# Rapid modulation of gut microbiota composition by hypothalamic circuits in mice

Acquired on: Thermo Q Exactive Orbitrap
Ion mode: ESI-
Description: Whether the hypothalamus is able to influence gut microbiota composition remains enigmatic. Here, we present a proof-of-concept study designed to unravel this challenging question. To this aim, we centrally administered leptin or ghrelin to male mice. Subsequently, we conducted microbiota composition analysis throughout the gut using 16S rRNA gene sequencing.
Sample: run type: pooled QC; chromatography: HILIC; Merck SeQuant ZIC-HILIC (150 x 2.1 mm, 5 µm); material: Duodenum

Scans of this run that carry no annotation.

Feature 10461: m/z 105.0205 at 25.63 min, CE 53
59.0139 (100)
59.3322 (18)
69.1744 (17)

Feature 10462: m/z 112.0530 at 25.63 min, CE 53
62.9953 (30)
63.0753 (26)
68.9959 (57)
72.0075 (26)
112.0531 (100)

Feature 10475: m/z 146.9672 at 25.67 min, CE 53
61.9883 (100)

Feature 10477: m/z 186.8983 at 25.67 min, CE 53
61.9883 (100)
72.9893 (3)
93.9677 (3)
122.8957 (37)
168.8895 (4)
186.8994 (9)

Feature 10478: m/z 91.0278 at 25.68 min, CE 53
56.3802 (100)
59.0984 (84)
59.9736 (98)

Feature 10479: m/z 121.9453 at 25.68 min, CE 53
54.4978 (8)
57.4616 (8)
61.9883 (100)
63.6733 (9)
73.4698 (9)
80.5048 (7)
81.4281 (9)
94.0304 (15)
99.0399 (9)

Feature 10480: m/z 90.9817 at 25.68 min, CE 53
55.1249 (80)
59.9851 (100)
66.7957 (71)
67.5567 (81)
72.4070 (82)
78.9519 (95)

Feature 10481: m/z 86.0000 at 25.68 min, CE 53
51.9360 (16)
86.0002 (100)

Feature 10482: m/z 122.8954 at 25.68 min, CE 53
54.6973 (64)
74.6313 (51)
75.1230 (47)
83.2812 (46)
86.1892 (56)
122.8956 (100)

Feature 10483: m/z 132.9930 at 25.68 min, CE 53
68.9958 (100)
91.9901 (17)
99.0260 (12)
112.9876 (13)

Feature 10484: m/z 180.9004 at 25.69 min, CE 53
69.0198 (23)
91.9871 (26)
91.9926 (42)
92.9209 (100)

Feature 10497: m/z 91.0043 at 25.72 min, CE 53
61.0888 (84)
62.2111 (83)
65.3880 (79)
73.1946 (100)

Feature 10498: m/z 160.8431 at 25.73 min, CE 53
61.9883 (3)
91.9907 (4)
158.1739 (3)
160.8434 (100)

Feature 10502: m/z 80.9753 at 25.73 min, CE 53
54.7645 (80)
61.8838 (100)
65.8936 (87)
73.3306 (81)

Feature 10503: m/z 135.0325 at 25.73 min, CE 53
51.9835 (13)
65.0145 (69)
66.0099 (28)
92.0261 (100)
108.8748 (15)
135.0325 (83)

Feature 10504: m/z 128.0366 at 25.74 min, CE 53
59.2585 (28)
67.5574 (30)
67.6464 (30)
67.7489 (25)
90.4323 (25)
91.9903 (56)
95.2822 (29)
125.5659 (27)
128.0367 (100)

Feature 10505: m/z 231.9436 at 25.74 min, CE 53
61.9883 (100)
73.9529 (5)
91.9907 (5)
99.9267 (14)
140.8736 (5)

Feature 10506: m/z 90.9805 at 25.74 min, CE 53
51.9832 (71)
52.9816 (73)
53.9243 (72)
66.0349 (99)
72.0421 (100)
72.9170 (78)
75.0712 (77)
83.9961 (79)
84.0553 (86)

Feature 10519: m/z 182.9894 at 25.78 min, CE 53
68.9958 (100)
112.9870 (28)

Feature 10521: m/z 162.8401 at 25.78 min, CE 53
61.9884 (27)
63.8854 (3)
118.9939 (4)
145.8625 (4)
145.8748 (3)
162.8405 (100)

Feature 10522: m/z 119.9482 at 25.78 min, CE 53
61.9883 (100)
91.9917 (5)
95.0011 (3)
109.0697 (3)

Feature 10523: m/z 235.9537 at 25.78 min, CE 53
57.0277 (2)
61.9883 (100)
64.0015 (2)
64.0862 (2)
67.0277 (2)
97.1319 (3)
113.0218 (3)

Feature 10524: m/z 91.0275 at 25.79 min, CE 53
61.6680 (100)
62.7476 (93)
67.9880 (86)
69.4578 (89)
70.5575 (93)
72.9715 (91)
75.7224 (99)
76.8266 (93)

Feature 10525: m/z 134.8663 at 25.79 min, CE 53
65.0146 (29)
66.0101 (8)
89.0249 (11)
92.0262 (65)
134.8669 (100)

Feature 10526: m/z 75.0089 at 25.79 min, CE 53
60.1438 (8)
67.2935 (10)
68.6006 (10)
73.1232 (9)
75.0090 (100)

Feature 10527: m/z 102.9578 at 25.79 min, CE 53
52.4763 (61)
55.6159 (64)
61.9885 (100)
93.7592 (71)
99.8801 (81)

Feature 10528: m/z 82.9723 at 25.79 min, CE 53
51.4841 (76)
66.9717 (100)

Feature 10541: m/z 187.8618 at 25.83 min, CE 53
61.9883 (100)
141.8694 (62)
159.8800 (38)
187.8619 (7)

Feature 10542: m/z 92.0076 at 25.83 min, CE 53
54.5311 (84)
59.6788 (91)
61.2895 (89)
67.5623 (100)

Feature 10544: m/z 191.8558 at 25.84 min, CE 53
61.9563 (3)
61.9883 (100)
136.9019 (3)
145.8636 (57)
163.8740 (34)
191.8569 (8)

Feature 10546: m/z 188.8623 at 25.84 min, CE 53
61.9883 (100)
124.8927 (21)
142.8704 (9)
160.8803 (13)

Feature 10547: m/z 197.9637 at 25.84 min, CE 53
53.0258 (3)
61.9883 (100)
68.9960 (10)
91.9901 (7)

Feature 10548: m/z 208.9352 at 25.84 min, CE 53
61.9882 (100)
63.1522 (41)
68.9958 (51)
79.2283 (47)
129.3574 (47)
190.8240 (56)

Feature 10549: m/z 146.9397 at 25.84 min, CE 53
61.9884 (100)

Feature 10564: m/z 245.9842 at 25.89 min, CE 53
61.9883 (100)
68.9957 (2)
91.9915 (1)

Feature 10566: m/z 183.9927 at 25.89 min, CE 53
68.9958 (100)
69.9993 (61)
102.1050 (5)
112.9874 (10)
113.9900 (28)
121.8795 (6)
134.0882 (5)
172.7939 (6)
174.0961 (6)

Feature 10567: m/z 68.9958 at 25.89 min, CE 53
50.0692 (100)

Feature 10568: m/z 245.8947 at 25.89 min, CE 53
61.9884 (100)
68.9958 (1)

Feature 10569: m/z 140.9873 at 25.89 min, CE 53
70.8736 (71)
71.2818 (72)
120.8913 (92)
124.6813 (100)

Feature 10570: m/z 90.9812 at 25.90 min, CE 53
55.9319 (90)
62.3227 (100)

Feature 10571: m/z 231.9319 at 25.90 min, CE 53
61.9883 (100)
68.0715 (4)
99.9269 (14)
146.9667 (9)
154.1007 (5)
187.0924 (5)

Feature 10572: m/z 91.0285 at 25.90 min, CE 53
51.8809 (90)
57.7983 (92)
59.9856 (98)
66.8731 (91)
72.9931 (100)
87.0537 (94)

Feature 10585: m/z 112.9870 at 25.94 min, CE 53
68.9958 (100)
112.9871 (3)

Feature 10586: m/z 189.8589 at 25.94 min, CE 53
61.9883 (100)
91.9909 (2)
127.8716 (1)
143.8665 (60)
161.8771 (42)
189.8589 (6)

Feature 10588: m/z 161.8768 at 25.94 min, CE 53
61.9884 (30)
75.5671 (17)
87.5595 (17)
143.8665 (100)
161.8767 (82)

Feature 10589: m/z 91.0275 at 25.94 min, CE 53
57.9358 (85)
82.4037 (100)

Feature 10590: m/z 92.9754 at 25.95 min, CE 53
50.9012 (61)
51.1917 (55)
52.7546 (57)
60.1376 (55)
64.8080 (53)
65.0147 (100)
78.3612 (61)

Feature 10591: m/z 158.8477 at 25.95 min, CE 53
51.0821 (30)
54.0653 (36)
61.9883 (33)
68.9960 (65)
91.9898 (41)
157.0351 (30)
158.8482 (100)

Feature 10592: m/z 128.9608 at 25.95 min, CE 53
60.1550 (9)
65.9905 (10)
67.5475 (11)
84.9436 (100)
91.9901 (21)
106.7629 (11)

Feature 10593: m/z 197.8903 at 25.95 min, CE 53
61.9883 (100)
63.0932 (3)
64.8827 (3)
68.9960 (7)
91.9927 (7)
123.9038 (4)

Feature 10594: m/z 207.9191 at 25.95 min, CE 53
52.9721 (9)
54.0725 (8)
61.9884 (100)
62.9501 (9)
65.8885 (8)
86.8844 (9)
91.9894 (15)
113.0580 (10)

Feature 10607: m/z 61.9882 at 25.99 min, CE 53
61.9883 (100)

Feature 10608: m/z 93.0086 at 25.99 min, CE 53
52.9860 (61)
65.0146 (100)
65.9987 (68)
76.0779 (78)
93.0101 (90)

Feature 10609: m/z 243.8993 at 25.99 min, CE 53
50.9501 (1)
61.9883 (100)
89.9265 (3)
103.9213 (5)
119.9258 (2)
197.9078 (1)
243.8989 (3)

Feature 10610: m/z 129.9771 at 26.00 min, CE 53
61.5385 (1)
61.9884 (100)
67.1509 (2)
83.2647 (2)
91.9886 (3)
91.9934 (2)

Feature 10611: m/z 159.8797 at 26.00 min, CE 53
61.9883 (92)
91.9906 (14)
93.9160 (9)
141.8693 (100)
159.8800 (71)

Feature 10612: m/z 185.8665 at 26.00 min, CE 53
50.4190 (7)
51.4034 (6)
61.9884 (100)
83.6982 (6)
139.8742 (64)
157.8844 (35)

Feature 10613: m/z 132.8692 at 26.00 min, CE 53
68.9958 (93)
71.0140 (9)
88.0609 (9)
91.9912 (11)
109.9773 (8)
112.9873 (11)
132.8692 (100)

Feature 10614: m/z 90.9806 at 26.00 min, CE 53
51.2382 (80)
58.6203 (100)
64.6972 (76)

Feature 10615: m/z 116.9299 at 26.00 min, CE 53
73.0296 (65)
99.9268 (100)
116.9299 (66)

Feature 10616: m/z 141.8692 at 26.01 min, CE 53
50.0829 (51)
59.5104 (49)
91.9921 (100)
131.4181 (60)

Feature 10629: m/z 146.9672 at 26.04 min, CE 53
61.9883 (100)

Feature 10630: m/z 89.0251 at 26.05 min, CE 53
55.4612 (3)
70.1753 (4)
83.4851 (4)
89.0252 (100)

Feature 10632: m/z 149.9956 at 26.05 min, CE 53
51.3555 (42)
73.8797 (42)
82.2709 (37)
83.7058 (40)
91.9932 (46)
143.2440 (40)
149.9963 (100)

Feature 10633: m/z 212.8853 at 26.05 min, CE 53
61.9884 (71)
120.9003 (100)
184.9037 (21)
198.9189 (6)

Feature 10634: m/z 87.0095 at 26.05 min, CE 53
58.5763 (92)
60.3741 (84)
68.2267 (100)
69.0556 (88)
69.9615 (81)

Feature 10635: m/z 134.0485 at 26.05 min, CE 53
60.1440 (18)
72.4713 (16)
92.0261 (19)
100.7165 (17)
107.0374 (45)
107.6682 (17)
134.0486 (100)

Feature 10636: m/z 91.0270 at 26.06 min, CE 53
57.7131 (84)
58.0506 (88)
83.6197 (100)

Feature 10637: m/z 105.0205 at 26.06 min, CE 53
54.0386 (6)
59.0138 (100)
79.9023 (6)
91.9922 (9)

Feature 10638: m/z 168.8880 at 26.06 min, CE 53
56.3328 (20)
61.9883 (100)
63.6006 (20)
63.8226 (21)
71.3279 (22)
91.9886 (27)
122.8957 (80)
131.3383 (24)
157.3625 (29)

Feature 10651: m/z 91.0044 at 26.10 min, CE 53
54.5387 (81)
59.7450 (82)
70.6078 (100)
84.9402 (99)

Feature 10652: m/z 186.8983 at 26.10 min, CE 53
53.9375 (3)
61.9883 (100)
91.9913 (3)
95.0393 (4)
122.8957 (45)
155.0212 (4)
186.8992 (9)

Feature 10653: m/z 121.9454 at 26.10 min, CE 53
61.9882 (100)
91.9894 (11)
94.0304 (8)
98.0239 (6)

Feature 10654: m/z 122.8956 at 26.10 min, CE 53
55.1024 (59)
57.9341 (49)
60.8987 (53)
67.3338 (57)
77.4875 (55)
122.8963 (100)
